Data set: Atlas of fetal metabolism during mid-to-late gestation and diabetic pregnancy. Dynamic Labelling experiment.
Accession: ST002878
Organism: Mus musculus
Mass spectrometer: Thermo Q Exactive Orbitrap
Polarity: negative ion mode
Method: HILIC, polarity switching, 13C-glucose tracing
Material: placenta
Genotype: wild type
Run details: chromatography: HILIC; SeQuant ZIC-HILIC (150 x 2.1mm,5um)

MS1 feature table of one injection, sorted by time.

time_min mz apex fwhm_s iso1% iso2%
10.48 156.9350 1.2e5 13 - -
10.48 218.9434 1.1e5 16 - -
10.48 106.0397 1.1e5 16 - -
10.48 348.9017 1.1e5 13 - -
10.48 158.9332 1.1e5 20 - -
10.48 97.9581 9.6e4 16 - -
10.48 270.9248 8.8e4 16 - -
10.48 148.9634 8.7e4 13 - -
10.48 176.9327 7.2e4 16 - -
10.48 254.9032 6.2e4 20 - -
10.48 298.0230 4.9e4 13 - -
10.48 134.9146 4.6e4 20 - -
10.48 463.9652 4.4e4 13 - -
10.48 286.0030 4.4e4 16 - -
10.48 226.0381 3.9e4 17 - -
10.48 546.0741 3.9e4 13 - -
10.48 258.9911 3.5e4 17 - -
10.48 166.0166 2.8e4 33 - -
10.48 120.9365 2.2e4 13 - -
10.48 107.0350 2.0e4 74 - -
10.48 132.0554 1.8e4 41 - -
10.48 356.9890 1.8e4 24 - -
10.48 149.0594 1.2e4 40 - -
10.53 753.0757 1.8e5 13 31 -
10.53 194.9356 1.6e5 16 - -
10.53 330.8913 1.4e5 13 - -
10.53 272.0882 1.4e5 13 - -
10.53 254.9107 1.4e5 13 - -
10.53 253.9135 1.3e5 13 - -
10.53 304.0601 9.2e4 13 - -
10.53 822.2306 7.6e4 17 - -
10.53 300.0388 7.2e4 13 - -
10.53 775.0595 4.5e4 13 - -
10.53 275.0876 3.9e4 13 - -
10.53 96.9546 3.5e4 13 - -
10.53 815.0770 2.6e4 13 - -
10.53 132.8665 2.2e4 23 - -
10.53 86.0234 1.7e4 279 - -
10.53 171.0762 1.7e4 33 - -
10.53 84.0077 1.6e4 380 - -
10.53 122.0315 1.5e4 41 - -
10.53 183.1014 1.3e4 86 - -
10.53 172.9914 1.3e4 17 - -
10.53 239.0588 1.2e4 59 - -
10.59 667.0630 1.9e5 17 57 54
10.59 649.0985 1.3e5 17 - -
10.59 402.9939 1.1e5 13 - -
10.59 297.0820 7.9e4 17 - -
10.59 70.3483 7.0e4 13 - -
10.59 671.0811 5.9e4 17 - -
10.59 243.0615 4.8e4 13 - -
10.59 291.0828 4.6e4 13 - -
10.59 476.0702 4.3e4 20 - -
10.59 844.2130 3.3e4 17 - -
10.59 542.9273 2.5e4 13 - -
10.59 70.3474 1.9e4 13 - -
10.59 89.0414 1.4e4 106 - -
10.59 224.0821 1.2e4 103 - -
10.59 169.1221 1.2e4 110 - -
10.64 504.9421 2.1e5 13 - -
10.64 677.0887 1.3e5 20 28 -
10.64 526.9237 6.6e4 13 - -
10.64 113.0343 5.1e4 20 - -
10.64 128.0703 4.4e4 17 - -
10.64 187.1441 3.9e4 17 - -
10.64 693.0642 3.2e4 17 - -
10.64 278.9200 2.1e4 80 - -
10.70 234.9128 2.0e5 13 - -
10.70 113.0138 1.8e5 13 - -
10.70 395.0867 1.3e5 13 - -
10.70 252.9235 1.2e5 13 - -
10.70 308.0567 8.9e4 114 - -
10.70 275.0168 6.8e4 17 - -
10.70 132.0285 6.0e4 20 - -
10.70 208.9335 5.8e4 13 - -
10.70 216.9275 3.0e4 66 - -
10.70 136.9608 2.2e4 76 - -
10.70 217.9881 1.6e4 66 - -
10.75 174.0113 1.9e5 20 - -
10.75 357.9969 8.5e4 13 - -
10.75 86.0315 7.9e4 20 - -
10.75 463.9975 7.6e4 13 - -
10.75 625.1844 5.0e4 13 - -
10.75 198.9168 1.6e4 66 - -
10.75 300.9019 1.5e4 63 - -
10.75 362.0495 1.5e4 16 - -
10.75 259.9130 9.4e3 26 - -
10.81 175.0147 1.6e5 23 - -
10.81 191.0098 1.5e5 22 - -
10.81 191.0258 9.7e4 19 - -
10.81 176.0180 5.3e4 20 - -
10.81 319.5656 3.9e4 13 - -
10.81 310.9776 3.5e4 13 - -
10.81 192.0290 2.8e4 16 - -
10.81 189.1236 2.2e4 16 - -
10.81 125.8989 2.1e4 39 - -
10.81 167.9431 1.5e4 59 - -
10.81 438.8455 1.5e4 63 - -
10.81 127.0387 1.5e4 317 - -
10.81 352.0198 1.2e4 20 - -
